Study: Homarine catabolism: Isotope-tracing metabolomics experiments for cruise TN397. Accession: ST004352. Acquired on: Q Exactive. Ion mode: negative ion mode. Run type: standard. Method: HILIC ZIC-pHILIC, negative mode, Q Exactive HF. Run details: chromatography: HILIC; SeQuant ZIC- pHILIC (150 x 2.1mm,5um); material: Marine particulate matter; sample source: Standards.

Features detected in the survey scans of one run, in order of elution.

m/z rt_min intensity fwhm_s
132.0387 8.91 5.0e4 10
243.1001 8.91 4.8e4 12
99.0554 8.91 4.8e4 7
97.0033 8.91 4.2e4 16
121.0510 8.92 5.5e5 28
198.0783 8.92 1.6e5 10
202.0732 8.92 1.2e5 18
160.0622 8.92 1.2e5 14
108.0386 8.92 1.1e5 17
94.0400 8.92 9.4e4 12
174.0667 8.92 8.2e4 11
147.0304 8.92 6.9e4 37
176.0825 8.92 5.8e4 18
176.0574 8.92 4.2e4 7
105.0448 8.94 5.8e5 11
96.9764 8.94 3.4e5 150
107.0370 8.94 9.3e4 27
155.0356 8.94 7.5e4 12
142.0402 8.94 7.2e4 15
179.0570 8.94 6.2e4 63
199.0735 8.94 5.7e4 19
83.0127 8.94 5.4e4 30
190.0619 8.94 4.8e4 7
227.1052 8.94 4.5e4 11
131.0435 8.94 4.2e4 12
218.1047 8.94 4.2e4 18
76.9689 8.96 5.7e5 369
116.0245 8.96 1.8e5 16
216.0890 8.96 1.0e5 14
201.0780 8.96 9.5e4 15
115.0291 8.96 7.2e4 15
123.0667 8.96 7.2e4 10
61.0270 8.96 7.1e4 20
205.0731 8.96 6.9e4 10
172.0511 8.96 4.1e4 10
122.0714 8.97 7.6e4 33
151.0506 8.97 5.6e4 86
135.0384 8.97 5.5e4 10
199.0621 8.97 4.2e4 19
61.0012 8.99 4.6e5 7
61.0165 8.99 4.2e5 8
61.9982 8.99 1.2e5 21
174.9543 8.99 8.8e4 10
208.9344 8.99 6.1e4 15
239.1401 8.99 5.0e4 19
61.0175 9.00 2.9e5 11
170.9963 9.00 1.2e5 103
148.9612 9.00 5.6e4 16
268.0713 9.00 4.1e4 16
68.0242 9.03 4.5e4 9
105.0448 9.08 3.7e5 5
289.0934 9.09 3.5e5 16
115.0139 9.09 5.1e4 34
82.0287 9.11 4.7e5 10
143.0355 9.11 5.2e4 55
256.2366 9.11 4.1e4 51
105.0448 9.12 5.4e5 7
118.0401 9.12 3.7e5 11
135.0191 9.12 4.1e4 7
115.0503 9.14 5.0e4 34
116.0469 9.15 3.3e5 14
116.5485 9.15 5.4e4 6
216.0727 9.15 4.1e4 11
158.0816 9.18 4.9e4 9
91.0389 9.18 4.1e4 52
82.0399 9.21 5.8e5 5
61.0270 9.23 8.1e4 18
61.0013 9.24 2.8e5 3
235.1213 9.24 5.3e4 37
293.1762 9.24 4.3e4 13
155.9463 9.24 4.1e4 9
61.0367 9.26 4.5e4 8
105.0448 9.27 5.0e5 5
81.0447 9.27 4.8e5 37
107.0434 9.27 4.1e5 19
122.0350 9.27 4.1e5 24
123.0554 9.27 3.9e5 36
118.0401 9.27 3.7e5 16
216.0891 9.27 9.5e4 13
166.0617 9.27 8.9e4 13
213.0892 9.27 8.3e4 15
178.0616 9.27 6.4e4 23
242.1043 9.27 6.0e4 16
205.0730 9.27 5.6e4 13
229.0844 9.27 5.5e4 9
169.0515 9.27 5.5e4 24
199.0735 9.27 4.9e4 18
211.0735 9.27 4.9e4 5
154.0615 9.27 4.8e4 32
243.1000 9.27 4.6e4 14
90.9703 9.29 4.3e5 81
255.1001 9.29 5.1e4 8
158.0353 9.29 5.0e4 37
154.9467 9.30 2.7e5 50
105.0448 9.33 4.1e5 11
210.0594 9.33 6.1e4 12
239.1061 9.33 4.9e4 87
121.0590 9.35 5.3e4 16
157.0116 9.38 4.3e4 12
61.0167 9.40 3.9e5 8
119.0339 9.40 1.4e5 10
202.0483 9.43 6.1e4 8
194.9056 9.44 4.4e4 21
232.9248 9.46 6.7e4 16
220.0466 9.46 6.1e4 9
213.0737 9.46 5.1e4 13
286.9125 9.47 5.2e4 10
209.9342 9.50 4.6e4 9
61.0174 9.52 4.3e5 5
208.9344 9.53 3.8e5 10
210.9316 9.53 1.6e5 13
257.9395 9.53 8.8e4 10
61.0268 9.53 7.8e4 12
246.0576 9.53 5.5e4 6
134.8938 9.53 4.3e4 12
98.9658 9.55 2.5e5 14
61.0101 9.55 6.8e4 21
84.0444 9.55 4.6e4 23
61.0166 9.56 4.6e5 4
105.0448 9.58 4.7e5 15
230.1035 9.58 2.8e5 12
186.1131 9.58 1.4e5 13
142.0866 9.58 9.2e4 12
211.0735 9.58 4.7e4 5
235.1214 9.58 4.7e4 29
114.0550 9.59 5.4e5 5
90.9703 9.59 4.4e5 9
117.0547 9.59 8.0e4 17
228.0889 9.59 7.6e4 9
166.0617 9.59 7.4e4 4
214.0804 9.59 6.2e4 58
213.0891 9.59 6.0e4 17
80.0107 9.59 4.8e4 56
200.0575 9.61 4.7e4 9
77.9685 9.61 4.3e4 32
114.5471 9.62 1.3e5 14
147.0303 9.62 5.9e4 14
82.0399 9.65 5.8e5 8
209.0906 9.65 6.1e4 9
122.0350 9.67 2.6e5 7
61.0097 9.67 6.1e4 26
131.0435 9.67 4.5e4 6
115.0584 9.67 4.2e4 8
123.0554 9.68 2.9e5 13
172.0068 9.68 5.5e4 40
361.0751 9.68 4.9e4 7
90.9703 9.70 4.6e5 6
121.0591 9.70 4.1e4 5
227.0888 9.72 9.8e4 11
61.0269 9.73 8.5e4 32
107.0370 9.73 6.0e4 15
95.9791 9.76 4.7e5 27
338.0047 9.78 8.3e4 9
90.9703 9.82 4.2e5 6
105.0448 9.84 4.9e5 8
61.0166 9.84 4.4e5 6
122.0350 9.84 3.1e5 7
174.0780 9.84 8.7e4 5
122.0715 9.84 4.8e4 16
115.0027 9.84 4.3e4 19
82.0287 9.85 4.3e5 26
143.0354 9.85 6.4e4 17
242.1043 9.85 5.5e4 44
96.0193 9.85 5.1e4 7
193.0728 9.85 4.5e4 31
260.1145 9.88 1.1e5 10
83.0127 9.88 7.1e4 16
90.9703 9.90 5.0e5 10
216.1240 9.90 2.2e5 12
126.0300 9.90 4.3e4 7
105.0448 9.91 4.7e5 7
287.0778 9.91 7.6e4 21
129.0548 9.91 4.7e4 35
86.0236 9.93 4.2e5 79
213.0892 9.93 7.3e4 24
215.0928 9.93 6.0e4 20
203.0933 9.93 5.8e4 33
112.0506 9.93 5.0e4 11
121.0591 9.93 4.2e4 16
154.0614 9.93 4.2e4 25
140.9648 9.94 6.3e4 35
84.0444 9.96 5.0e4 57
77.9685 9.96 4.9e4 16
176.0824 9.96 4.1e4 23
210.0593 9.97 6.6e4 18
85.0396 9.97 5.6e4 34
211.0735 9.97 4.2e4 15
82.0400 9.99 6.0e5 20
122.0350 9.99 3.3e5 9
129.0297 9.99 7.2e4 11
94.0400 9.99 5.7e4 32
196.0625 9.99 4.9e4 47
68.0130 10.00 5.2e5 52
109.5407 10.00 8.4e4 7
178.0617 10.00 6.6e4 33
194.9056 10.00 5.5e4 54
78.9657 10.02 6.1e4 13
115.0139 10.02 5.4e4 19
96.0444 10.02 4.8e4 18
173.9570 10.03 1.1e5 43
61.0367 10.03 5.7e4 10
141.0007 10.05 5.0e4 96
113.0598 10.08 7.8e4 9
213.0736 10.10 6.3e4 4
214.0811 10.10 4.5e4 5
239.1061 10.13 4.9e4 22
134.0463 10.16 6.0e4 33
107.0371 10.16 5.7e4 6
199.0735 10.16 4.3e4 33
122.0350 10.17 3.0e5 14
61.0167 10.19 5.1e5 8
61.0174 10.19 3.3e5 9
232.9248 10.19 6.6e4 34
90.9703 10.23 5.4e5 14
179.0570 10.25 5.3e4 54
235.9537 10.26 6.8e4 33
61.0097 10.26 6.0e4 26
82.0287 10.29 4.4e5 22
105.0448 10.29 4.3e5 6
61.0053 10.29 7.7e4 6
61.0015 10.31 2.0e5 7
149.0542 10.31 4.7e4 11
176.0574 10.31 4.7e4 6
135.0192 10.31 4.1e4 10
222.0984 10.32 1.2e5 10
148.9611 10.32 6.7e4 35
115.0055 10.32 6.7e4 35
95.9791 10.34 5.0e5 32
213.0892 10.34 6.4e4 21
146.0545 10.34 6.2e4 15
155.0356 10.34 5.2e4 32
115.0027 10.34 4.8e4 22
158.0353 10.34 4.4e4 18
133.9843 10.34 4.1e4 26
158.0465 10.37 6.8e4 11
176.0825 10.38 5.4e4 11
151.0506 10.40 5.3e4 11
287.0778 10.40 4.6e4 6
79.0290 10.40 4.5e4 11
112.0143 10.40 4.5e4 31
103.0276 10.40 4.2e4 37
93.0448 10.40 4.1e4 24
81.0447 10.41 4.7e5 65
144.1022 10.41 1.0e5 9
166.0617 10.41 7.9e4 15
93.0276 10.41 6.5e4 10
94.0398 10.41 6.4e4 26
228.0891 10.41 6.0e4 14
169.0515 10.41 5.7e4 8
188.0575 10.41 5.2e4 21
210.0594 10.43 5.5e4 51
147.0298 10.43 4.7e4 5
142.0402 10.44 6.7e4 14
77.9685 10.44 5.1e4 26
242.1043 10.44 4.6e4 21
116.0707 10.46 3.0e5 8
182.0429 10.46 6.0e4 9
80.0107 10.46 4.7e4 37
115.0503 10.47 5.6e4 30
141.0006 10.47 4.7e4 14
266.0522 10.49 1.4e5 8
200.0413 10.49 9.2e4 8
205.0722 10.49 6.9e4 7
334.0274 10.49 5.9e4 5
101.0598 10.50 2.0e5 243
99.0077 10.50 1.5e5 13
407.1203 10.50 1.4e5 5
377.0221 10.50 1.0e5 4
225.0380 10.50 7.6e4 9
213.0734 10.50 6.7e4 19
61.0269 10.53 9.8e4 37
243.0363 10.53 9.7e4 8
91.0389 10.53 4.5e4 21
95.9791 10.55 4.2e5 8
196.0625 10.55 4.9e4 6
103.9979 10.55 4.7e4 57
83.0127 10.55 4.6e4 11
82.0287 10.56 4.9e5 33
122.0350 10.56 4.3e5 10
107.0370 10.56 7.7e4 21
146.0545 10.56 7.3e4 8
151.0618 10.56 7.3e4 5
148.0621 10.56 6.2e4 27
228.0891 10.56 5.1e4 6
176.0460 10.56 4.7e4 7
227.0707 10.56 4.5e4 12
85.0397 10.56 4.5e4 19
197.0163 10.58 5.2e4 11
157.0361 10.60 5.8e5 13
114.0299 10.60 7.9e4 12
125.0711 10.60 5.7e4 26
137.0541 10.60 4.2e4 6
189.0768 10.61 3.0e5 10
97.0033 10.61 1.1e5 12
217.0719 10.61 7.6e4 16
191.0936 10.61 5.9e4 9
115.0292 10.61 5.8e4 8
118.0500 10.63 4.1e5 7
95.9750 10.63 1.5e5 96
94.0337 10.63 7.1e4 10
95.0240 10.64 3.1e5 8
188.0575 10.64 6.6e4 6
176.0824 10.64 4.6e4 7
158.0302 10.64 4.4e4 11
208.9343 10.69 4.9e4 24
232.9249 10.70 6.0e4 42
78.9657 10.70 4.4e4 20
61.0038 10.75 1.4e5 19
211.0736 10.75 4.5e4 25
90.9703 10.76 5.9e5 32
105.0448 10.76 5.5e5 20
131.0355 10.76 4.5e5 14
98.0237 10.76 2.4e5 51
188.0938 10.76 7.6e4 10
160.0703 10.76 5.6e4 7
159.0307 10.76 5.0e4 8
126.0301 10.76 4.8e4 6
121.0591 10.76 4.6e4 28
95.9791 10.81 4.8e5 106
93.0196 10.81 4.5e4 7
205.0730 10.81 4.4e4 9
169.0977 10.83 5.9e4 21
134.0545 10.83 4.8e4 6
132.0195 10.83 4.8e4 44
250.0935 10.84 2.0e5 16
68.0243 10.86 4.2e4 6
193.0729 10.87 6.9e4 17
123.0667 10.87 5.6e4 27
89.0233 10.89 2.5e5 18
76.9689 10.90 5.6e5 121
141.0007 10.92 6.3e4 19
157.0115 10.92 4.2e4 16
81.0447 10.95 4.7e5 5
61.0174 10.95 3.3e5 7
94.0400 10.95 8.7e4 25
79.0290 10.95 8.2e4 31
213.0892 10.95 7.9e4 26
107.0370 10.95 6.8e4 9
93.0277 10.95 5.5e4 17
149.0542 10.95 5.4e4 21
132.0388 10.95 4.9e4 12
122.0714 10.95 4.4e4 14
199.0735 10.95 4.4e4 31
158.0353 10.95 4.2e4 15
190.9746 10.96 5.0e4 23
147.0301 10.98 6.4e4 27
61.0358 10.99 1.0e5 14
61.0036 10.99 8.3e4 16
77.9685 11.01 5.4e4 29
61.0092 11.02 4.3e4 14
115.0139 11.06 5.3e4 34
194.0418 11.06 5.1e4 17
82.0400 11.07 5.8e5 10
155.0649 11.07 6.0e4 18
114.0551 11.09 5.5e4 29
93.0447 11.10 8.9e4 23
180.0775 11.10 6.2e4 7
135.0192 11.10 5.4e4 6
85.0397 11.10 4.4e4 13
208.9344 11.12 5.6e4 11
218.0670 11.13 3.1e5 15
61.0029 11.13 1.8e5 6
143.5556 11.13 1.2e5 13
258.0473 11.13 9.0e4 14
76.9869 11.16 3.5e5 4
310.0901 11.16 6.5e4 16
240.0492 11.16 4.4e4 7
179.0570 11.18 5.2e4 29
103.0390 11.19 5.9e5 33
61.0175 11.19 3.1e5 6
129.0549 11.19 5.1e4 132
118.0217 11.19 4.1e4 13
154.9467 11.21 2.9e5 103
115.0027 11.22 2.9e5 13
78.9658 11.22 4.2e4 13
82.0287 11.24 5.9e5 64
105.0448 11.24 5.6e5 12
97.0397 11.24 2.8e5 60
178.0617 11.24 7.0e4 14
119.0534 11.24 5.8e4 14
188.0937 11.24 4.4e4 10
61.0166 11.25 4.2e5 8
107.0434 11.25 4.2e5 88
80.0107 11.25 5.1e4 42
205.0730 11.25 5.0e4 6
115.0058 11.25 4.9e4 6
61.0360 11.27 1.0e5 19
235.9537 11.27 6.9e4 27
194.9056 11.29 1.1e5 22
96.9838 11.29 9.9e4 71
88.0393 11.30 1.7e5 11
170.0467 11.30 4.4e4 9
131.0454 11.35 2.5e5 5
143.0706 11.35 6.4e4 22
188.0643 11.36 1.0e5 13
93.0335 11.38 3.2e5 5
213.0892 11.38 7.6e4 17
109.0509 11.38 4.6e4 5
122.0350 11.39 4.8e5 58
66.0085 11.39 4.0e5 11
